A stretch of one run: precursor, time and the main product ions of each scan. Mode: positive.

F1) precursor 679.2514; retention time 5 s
337.105 : 43
338.110 : 12
365.135 : 100
366.139 : 22

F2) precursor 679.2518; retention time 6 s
337.104 : 45
338.104 : 12
365.135 : 100
366.139 : 21
367.135 : 3

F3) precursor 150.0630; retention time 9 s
77.041 : 20
95.050 : 30
97.011 : 3
105.035 : 100
106.039 : 10

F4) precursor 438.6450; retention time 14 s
126.055 : 14
138.055 : 100
139.058 : 8
143.019 : 9
144.065 : 11
161.030 : 19
168.066 : 21
185.030 : 6
186.075 : 13
187.046 : 13
197.030 : 6
203.039 : 11
204.086 : 18
244.066 : 7
245.049 : 38
246.053 : 8
262.076 : 6
263.061 : 43
264.064 : 11
265.060 : 6
286.077 : 9
305.071 : 14

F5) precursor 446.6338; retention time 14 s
126.056 : 19
138.055 : 100
144.065 : 14
158.997 : 17
168.065 : 30
177.008 : 21
186.075 : 30
189.005 : 12
201.009 : 10
203.021 : 14
204.087 : 32
212.054 : 8
213.007 : 8
219.018 : 25
237.026 : 9
255.039 : 8
261.029 : 31
278.052 : 8
279.038 : 76
280.042 : 14
284.081 : 8
321.051 : 18

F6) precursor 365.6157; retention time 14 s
96.045 : 13
97.028 : 15
101.009 : 9
126.055 : 15
138.055 : 100
143.019 : 17
144.066 : 32
161.029 : 23
168.065 : 23
173.027 : 13
185.034 : 12
186.076 : 21
187.042 : 24
197.028 : 16
203.049 : 34
204.088 : 18
245.050 : 41
247.050 : 8
263.062 : 34
264.067 : 8
286.075 : 11
305.072 : 9

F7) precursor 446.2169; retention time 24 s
86.098 : 61
87.101 : 4
121.066 : 4
132.102 : 100
133.105 : 5
138.054 : 3
149.059 : 12
150.061 : 2
279.039 : 2

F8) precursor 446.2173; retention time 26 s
86.097 : 49
87.102 : 3
105.035 : 3
121.065 : 5
126.056 : 3
129.103 : 3
132.102 : 100
133.106 : 8
138.055 : 9
149.060 : 14
177.008 : 2
233.078 : 4
279.037 : 4
282.133 : 5
337.105 : 3

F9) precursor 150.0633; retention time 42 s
77.041 : 16
95.050 : 28
96.055 : 4
105.035 : 100
106.039 : 4
150.066 : 4

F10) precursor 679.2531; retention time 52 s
194.117 : 3
196.133 : 5
199.181 : 3
277.193 : 8
305.186 : 6
307.201 : 7
317.181 : 2
324.157 : 4
335.198 : 6
337.105 : 57
338.107 : 13
354.164 : 3
365.136 : 100
366.139 : 24
367.141 : 3
437.238 : 15
449.244 : 6
467.253 : 14
468.246 : 2

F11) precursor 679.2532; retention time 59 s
194.119 : 3
277.193 : 4
305.185 : 5
307.200 : 3
324.158 : 2
335.197 : 3
337.105 : 51
338.108 : 10
365.047 : 2
365.137 : 100
366.140 : 20
367.140 : 4
437.242 : 6
467.252 : 8

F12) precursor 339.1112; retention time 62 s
72.083 : 7
74.063 : 5
103.055 : 10
105.034 : 35
110.073 : 40
120.082 : 73
121.083 : 6
128.109 : 11
131.000 : 6
156.077 : 76
163.076 : 17
171.078 : 10
172.097 : 5
191.020 : 5
197.105 : 5
221.126 : 5
263.077 : 5
285.137 : 5
298.154 : 5
303.149 : 6
324.170 : 11
337.105 : 100

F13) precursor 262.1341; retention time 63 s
103.059 : 12
121.066 : 100
122.069 : 13
124.038 : 10
201.022 : 10
262.136 : 54

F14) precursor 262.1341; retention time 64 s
88.039 : 9
103.052 : 14
121.065 : 100
122.069 : 11
262.134 : 64

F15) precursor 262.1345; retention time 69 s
84.044 : 20
121.064 : 82
141.101 : 29
149.012 : 27
262.136 : 100

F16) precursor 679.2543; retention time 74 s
337.106 : 55
338.107 : 13
339.113 : 2
365.050 : 3
365.136 : 100
366.142 : 20
367.143 : 5

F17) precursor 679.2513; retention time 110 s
337.108 : 56
338.112 : 12
365.138 : 100
366.140 : 25
622.042 : 2

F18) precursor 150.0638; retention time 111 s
77.041 : 30
95.050 : 38
99.005 : 4
105.036 : 100
106.039 : 9

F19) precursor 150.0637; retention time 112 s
77.041 : 25
95.051 : 35
96.055 : 5
105.037 : 100
106.038 : 6

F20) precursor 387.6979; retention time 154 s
72.083 : 9
84.046 : 6
86.099 : 7
103.057 : 8
110.073 : 56
120.082 : 100
121.085 : 10
128.108 : 8
156.078 : 7
164.110 : 15
166.063 : 8
171.078 : 20
176.107 : 11
194.119 : 7
196.136 : 7
212.124 : 13
230.141 : 28
239.115 : 26
257.129 : 43
258.133 : 7
268.113 : 8
323.200 : 15

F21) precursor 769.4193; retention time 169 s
196.136 : 24
219.137 : 21
227.179 : 13
230.142 : 12
277.195 : 54
289.197 : 12
305.190 : 60
306.193 : 11
307.206 : 57
317.191 : 30
318.190 : 11
325.220 : 11
335.201 : 77
392.200 : 11
404.260 : 35
416.260 : 16
434.272 : 26
523.319 : 79
524.324 : 21
535.322 : 25
553.333 : 100
554.334 : 32

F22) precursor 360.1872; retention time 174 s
70.065 : 5
105.035 : 58
120.081 : 8
121.068 : 25
149.061 : 7
158.118 : 5
163.078 : 100
164.081 : 6
166.052 : 11
172.063 : 8
184.061 : 9
200.091 : 5
204.125 : 13
239.140 : 5
358.223 : 5

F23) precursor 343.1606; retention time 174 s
105.036 : 100
106.039 : 10
107.049 : 4
110.068 : 4
121.068 : 12
122.065 : 4
140.046 : 4
149.101 : 4
153.054 : 3
161.103 : 4
163.078 : 100
164.081 : 7
181.052 : 29
195.117 : 7
210.153 : 4
224.134 : 4
228.163 : 4
341.200 : 6

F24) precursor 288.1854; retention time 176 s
70.067 : 4
82.068 : 22
91.058 : 8
98.099 : 8
110.068 : 5
121.068 : 34
122.073 : 5
128.073 : 100
130.069 : 5
137.061 : 5
146.082 : 18
157.080 : 7
158.067 : 6
172.065 : 4
174.079 : 33
187.114 : 4
215.024 : 8
227.092 : 4
242.180 : 6

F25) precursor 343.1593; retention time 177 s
105.036 : 100
106.037 : 4
116.071 : 3
121.067 : 16
149.013 : 3
163.078 : 92
164.081 : 12
177.092 : 4
181.051 : 4
215.023 : 4
298.204 : 6
341.201 : 9

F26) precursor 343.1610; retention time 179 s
70.069 : 3
84.041 : 3
93.073 : 4
105.036 : 96
105.075 : 4
106.039 : 6
121.067 : 21
161.111 : 3
163.078 : 100
164.082 : 8
181.054 : 13
184.135 : 5
207.118 : 4
222.167 : 7
227.122 : 4
230.094 : 3
231.054 : 8
241.106 : 5
249.069 : 8
273.126 : 8
324.189 : 3
341.201 : 11

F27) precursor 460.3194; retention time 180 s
89.062 : 18
121.070 : 7
133.088 : 57
134.092 : 7
144.107 : 5
149.065 : 8
177.116 : 19
193.066 : 5
211.067 : 5
211.102 : 6
213.046 : 11
231.056 : 43
241.106 : 5
249.067 : 64
271.122 : 6
287.085 : 51
305.095 : 100
306.097 : 19
415.258 : 15
416.264 : 5
458.192 : 6
460.314 : 12

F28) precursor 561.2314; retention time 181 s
128.108 : 2
213.046 : 12
231.057 : 41
232.062 : 2
249.069 : 88
250.070 : 7
267.077 : 2
269.191 : 3
337.110 : 24
338.111 : 4
387.139 : 100
388.143 : 17
389.141 : 4
405.147 : 4
527.166 : 2

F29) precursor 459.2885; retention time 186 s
87.046 : 7
89.062 : 100
90.065 : 4
107.072 : 4
121.068 : 3
131.073 : 4
133.088 : 94
134.090 : 4
177.116 : 25
221.142 : 3
415.261 : 2
459.294 : 2

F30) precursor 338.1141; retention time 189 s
70.067 : 24
84.084 : 19
93.072 : 25
103.056 : 26
105.038 : 33
116.068 : 19
121.067 : 100
134.099 : 67
141.070 : 19
167.078 : 23
181.053 : 65
189.093 : 20
217.100 : 62
237.039 : 20
249.123 : 20
285.072 : 19
323.202 : 21
338.116 : 66

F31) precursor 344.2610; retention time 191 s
86.099 : 100
87.102 : 12
91.056 : 5
105.036 : 95
106.041 : 9
121.067 : 13
128.110 : 5
153.056 : 5
161.098 : 4
163.078 : 78
164.080 : 4
181.052 : 43
182.056 : 5
185.078 : 4
193.137 : 4
199.183 : 31
223.150 : 4
231.174 : 8
282.208 : 5
284.225 : 4
300.221 : 6
325.259 : 6

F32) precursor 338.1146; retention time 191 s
70.070 : 32
105.035 : 22
107.087 : 20
110.070 : 16
121.069 : 78
125.097 : 17
148.112 : 16
211.137 : 17
217.101 : 20
218.085 : 23
290.182 : 19
338.114 : 100

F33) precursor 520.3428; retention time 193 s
87.046 : 4
89.062 : 66
90.066 : 4
107.072 : 2
131.073 : 4
133.089 : 100
134.092 : 8
175.099 : 4
177.115 : 39
178.118 : 3
221.142 : 9
265.169 : 3
459.290 : 2
503.316 : 19
504.320 : 6
520.342 : 2

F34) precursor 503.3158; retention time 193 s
86.099 : 2
87.047 : 9
89.062 : 97
90.066 : 6
107.072 : 3
131.072 : 6
133.088 : 100
134.094 : 8
151.079 : 3
175.096 : 2
177.116 : 31
178.121 : 3
181.055 : 2
221.142 : 3
271.133 : 2
291.127 : 3

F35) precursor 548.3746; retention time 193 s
89.062 : 24
126.024 : 23
133.089 : 53
177.115 : 29
209.136 : 8
213.126 : 20
233.079 : 8
268.087 : 10
331.211 : 7
333.229 : 11
337.112 : 100
338.113 : 16
349.221 : 10
351.237 : 26
352.240 : 7
369.250 : 12
458.247 : 8
476.254 : 17
477.258 : 7
494.266 : 8
503.316 : 21
548.373 : 22

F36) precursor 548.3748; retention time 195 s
86.099 : 7
126.024 : 11
181.052 : 5
208.068 : 5
209.136 : 6
213.129 : 15
221.096 : 6
223.156 : 5
233.081 : 13
307.153 : 7
315.221 : 5
321.222 : 6
333.226 : 13
337.111 : 100
338.114 : 17
341.257 : 5
351.240 : 13
369.252 : 8
387.260 : 5
412.301 : 5
474.244 : 5
476.256 : 6

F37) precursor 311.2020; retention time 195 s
95.052 : 3
105.036 : 49
107.088 : 3
120.084 : 5
121.068 : 8
125.095 : 3
133.066 : 3
149.063 : 100
151.080 : 3
151.126 : 4
165.144 : 7
173.097 : 3
179.121 : 5
189.091 : 3
193.137 : 13
211.149 : 4
245.053 : 4
252.081 : 3
293.192 : 27
294.196 : 7
309.176 : 5
311.201 : 34

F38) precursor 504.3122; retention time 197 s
86.100 : 14
99.047 : 23
116.072 : 20
117.057 : 20
120.083 : 14
128.074 : 14
146.067 : 17
151.089 : 14
160.080 : 14
176.079 : 20
177.167 : 46
181.053 : 100
182.052 : 17
184.136 : 20
199.094 : 13
227.091 : 25
229.164 : 16
245.101 : 20
247.123 : 13
249.119 : 13
293.137 : 14
483.204 : 19

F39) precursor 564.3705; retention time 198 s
87.046 : 4
89.062 : 56
90.065 : 3
131.073 : 5
133.089 : 100
134.093 : 6
175.100 : 4
177.116 : 43
178.120 : 4
213.129 : 2
221.142 : 10
249.114 : 3
265.170 : 4
309.195 : 3
337.110 : 2
503.322 : 2
547.344 : 24
548.348 : 6
564.372 : 5

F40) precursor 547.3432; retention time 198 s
87.045 : 7
89.063 : 77
90.066 : 4
126.024 : 11
133.089 : 100
134.092 : 7
175.100 : 5
177.116 : 31
181.054 : 5
221.142 : 5
233.083 : 7
285.139 : 4
315.216 : 5
333.229 : 16
337.112 : 32
338.116 : 7
351.239 : 7
369.243 : 4
383.232 : 5
458.247 : 12
476.259 : 8
494.267 : 5

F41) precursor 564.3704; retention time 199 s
87.047 : 4
89.062 : 66
90.064 : 3
131.073 : 5
133.089 : 100
134.092 : 10
175.098 : 3
177.116 : 42
178.119 : 6
213.128 : 4
221.142 : 7
249.118 : 15
265.169 : 4
307.158 : 4
319.113 : 2
323.200 : 2
337.113 : 4
353.224 : 3
365.141 : 3
547.343 : 16
548.353 : 4
564.372 : 3

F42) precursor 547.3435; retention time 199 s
89.063 : 69
126.024 : 61
133.089 : 73
157.105 : 12
177.115 : 28
208.067 : 28
209.136 : 13
223.152 : 19
227.148 : 23
285.137 : 18
315.216 : 49
333.227 : 100
334.231 : 28
337.111 : 76
338.114 : 14
351.239 : 43
352.244 : 14
458.246 : 95
459.251 : 25
476.258 : 52
477.259 : 16
494.268 : 30

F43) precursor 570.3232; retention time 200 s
70.068 : 3
86.099 : 2
116.073 : 8
146.066 : 6
174.063 : 2
196.136 : 3
213.128 : 100
214.131 : 12
217.104 : 10
227.089 : 3
245.100 : 18
246.103 : 2
249.117 : 13
250.120 : 3
307.156 : 2
323.202 : 19
324.206 : 4
353.216 : 3
371.225 : 4
389.236 : 3
533.281 : 2
570.330 : 65

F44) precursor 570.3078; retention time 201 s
70.069 : 5
116.072 : 7
136.079 : 2
146.067 : 5
196.137 : 6
213.128 : 100
214.130 : 13
217.105 : 9
227.090 : 3
245.101 : 18
245.190 : 3
249.117 : 4
323.204 : 22
324.206 : 4
353.217 : 3
371.225 : 5
389.237 : 2
533.284 : 3

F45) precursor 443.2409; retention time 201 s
70.069 : 5
86.100 : 11
105.037 : 5
113.074 : 9
116.056 : 43
116.073 : 37
117.056 : 4
121.068 : 10
130.071 : 9
144.051 : 24
159.099 : 54
165.094 : 6
169.140 : 5
187.094 : 95
188.096 : 17
189.090 : 5
215.089 : 100
216.092 : 13
229.162 : 6
300.180 : 10
328.181 : 4
441.252 : 6

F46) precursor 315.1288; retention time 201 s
105.036 : 36
106.038 : 2
149.063 : 100
150.066 : 9
184.137 : 4
252.201 : 13
270.212 : 24
271.217 : 3

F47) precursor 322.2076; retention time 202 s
91.057 : 3
93.072 : 10
103.056 : 9
121.067 : 100
121.102 : 4
122.070 : 9
125.063 : 3
132.084 : 3
136.078 : 5
149.061 : 5
149.100 : 3
150.094 : 3
184.134 : 9
185.110 : 5
203.124 : 10
225.130 : 3
307.207 : 3
320.172 : 3
320.199 : 5
322.210 : 10

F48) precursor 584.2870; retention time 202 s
86.099 : 4
116.073 : 10
162.062 : 3
203.090 : 3
213.128 : 100
214.130 : 11
231.085 : 6
233.098 : 4
259.082 : 3
261.097 : 5
267.162 : 13
268.164 : 3
287.086 : 2
337.110 : 4
344.172 : 4
581.333 : 2
582.216 : 3

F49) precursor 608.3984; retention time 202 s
87.046 : 4
89.063 : 52
131.073 : 5
133.089 : 100
134.092 : 5
175.100 : 5
177.116 : 45
178.120 : 5
213.128 : 3
221.143 : 10
223.185 : 3
251.180 : 3
265.170 : 6
267.163 : 5
293.142 : 5
309.198 : 3
337.112 : 4
353.225 : 3
365.144 : 3
591.372 : 24
592.373 : 7
608.398 : 11

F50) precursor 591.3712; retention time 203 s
86.099 : 4
87.047 : 7
89.063 : 74
90.067 : 3
116.074 : 5
131.072 : 3
133.089 : 100
134.093 : 8
145.136 : 5
175.098 : 6
177.115 : 32
203.090 : 4
213.127 : 10
217.107 : 3
221.144 : 4
245.100 : 16
275.097 : 10
293.145 : 4
301.126 : 5
316.178 : 4
329.125 : 5
337.114 : 6

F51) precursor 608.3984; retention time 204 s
87.047 : 4
89.062 : 60
90.068 : 3
131.073 : 7
133.089 : 100
134.092 : 8
175.100 : 5
177.116 : 45
178.120 : 4
195.188 : 4
221.143 : 9
223.185 : 10
251.180 : 10
267.163 : 10
291.127 : 4
293.141 : 6
309.174 : 3
337.109 : 5
365.144 : 4
591.371 : 22
592.372 : 6
608.397 : 15

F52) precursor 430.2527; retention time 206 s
81.073 : 3
84.085 : 2
99.047 : 3
102.094 : 4
115.042 : 9
123.120 : 18
159.069 : 32
160.073 : 3
176.096 : 7
216.128 : 100
217.132 : 11
242.143 : 6
430.253 : 11

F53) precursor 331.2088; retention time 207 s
93.074 : 3
95.053 : 2
105.036 : 22
121.068 : 28
122.071 : 2
149.063 : 100
150.066 : 11
170.121 : 4
193.138 : 9
211.149 : 30
212.154 : 5
284.227 : 8
331.208 : 30

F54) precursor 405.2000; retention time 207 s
86.099 : 2
107.050 : 3
121.068 : 6
131.052 : 6
133.069 : 5
135.081 : 2
136.078 : 5
137.062 : 3
151.080 : 4
152.049 : 3
161.063 : 6
163.078 : 9
167.074 : 100
168.078 : 10
175.080 : 3
179.082 : 3
181.090 : 5
187.079 : 2
193.090 : 11
219.107 : 3
230.145 : 3
233.123 : 3

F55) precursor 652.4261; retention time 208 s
87.047 : 4
89.063 : 39
131.073 : 4
133.089 : 82
134.092 : 5
175.101 : 5
177.116 : 40
178.120 : 4
213.129 : 3
221.142 : 8
265.168 : 4
307.159 : 2
309.200 : 2
337.112 : 100
338.115 : 19
339.119 : 3
353.223 : 2
635.397 : 20
636.404 : 6
652.427 : 14

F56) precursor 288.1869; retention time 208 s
82.068 : 23
86.099 : 4
98.101 : 9
101.062 : 6
110.060 : 7
116.111 : 5
121.069 : 12
125.064 : 23
125.100 : 5
128.074 : 100
129.077 : 7
144.104 : 7
145.103 : 4
146.085 : 17
174.080 : 29
189.130 : 5
191.111 : 5
209.122 : 6
215.027 : 4
217.129 : 4
242.180 : 8

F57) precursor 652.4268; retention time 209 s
89.062 : 19
133.089 : 31
134.092 : 3
177.116 : 16
213.129 : 4
221.142 : 3
307.158 : 5
329.122 : 2
337.112 : 100
338.115 : 20
339.116 : 3
635.398 : 7
636.408 : 3
652.425 : 4

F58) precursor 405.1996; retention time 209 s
84.085 : 6
118.056 : 5
121.066 : 13
133.067 : 6
137.063 : 6
144.105 : 7
160.065 : 12
163.080 : 10
167.075 : 100
168.079 : 12
179.085 : 7
181.093 : 7
186.118 : 9
187.079 : 6
193.087 : 11
200.131 : 11
228.124 : 6
243.176 : 5
244.179 : 5
246.139 : 32
283.169 : 6
403.202 : 19

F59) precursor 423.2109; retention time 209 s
107.052 : 4
121.068 : 9
131.052 : 5
133.069 : 5
137.060 : 3
145.068 : 3
152.049 : 3
159.084 : 2
161.065 : 6
163.079 : 7
167.074 : 100
168.077 : 16
173.099 : 3
180.994 : 4
181.091 : 3
187.082 : 2
193.090 : 14
200.112 : 7
219.107 : 2
233.122 : 2
423.211 : 5

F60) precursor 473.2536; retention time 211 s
86.100 : 9
98.062 : 3
104.056 : 23
116.074 : 17
146.067 : 100
147.070 : 7
157.136 : 3
174.062 : 23
189.109 : 5
199.093 : 8
217.105 : 78
218.108 : 6
219.101 : 5
227.088 : 4
229.159 : 8
245.100 : 98
246.104 : 9
247.101 : 4
263.085 : 5
283.156 : 4
330.191 : 6
358.189 : 5

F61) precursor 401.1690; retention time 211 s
121.066 : 4
159.085 : 6
167.074 : 19
211.099 : 100
212.101 : 12
217.090 : 16
229.095 : 11
231.087 : 5
245.076 : 13
247.104 : 12
249.096 : 8
263.087 : 8
291.110 : 5
315.096 : 11
330.117 : 5
337.165 : 8
339.185 : 4
351.131 : 4
355.177 : 7
383.173 : 26
399.200 : 7
399.320 : 5

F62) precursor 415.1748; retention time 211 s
167.073 : 2
171.037 : 2
173.064 : 5
189.048 : 4
190.064 : 2
205.091 : 4
209.054 : 5
217.091 : 5
227.064 : 26
228.069 : 3
245.075 : 86
246.079 : 7
263.086 : 100
264.089 : 9
281.096 : 6
415.173 : 8

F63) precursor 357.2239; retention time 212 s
89.062 : 32
105.038 : 99
121.069 : 80
133.089 : 24
159.071 : 23
161.068 : 28
163.078 : 100
174.076 : 29
183.080 : 21
196.093 : 25
202.111 : 24
207.059 : 32
216.130 : 28
218.104 : 25
233.073 : 32
245.078 : 21
251.085 : 60
263.089 : 29
277.101 : 40
337.179 : 72
355.182 : 23
355.286 : 21

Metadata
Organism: Homo sapiens
Instrument: maXis
Study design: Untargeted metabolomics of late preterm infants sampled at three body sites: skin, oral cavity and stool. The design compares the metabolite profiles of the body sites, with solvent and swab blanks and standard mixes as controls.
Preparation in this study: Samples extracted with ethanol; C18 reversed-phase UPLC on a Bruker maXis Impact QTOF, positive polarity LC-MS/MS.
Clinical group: healthy late preterm infant
Material: feces
Method: C18 RP-UPLC maXis Impact positive mode
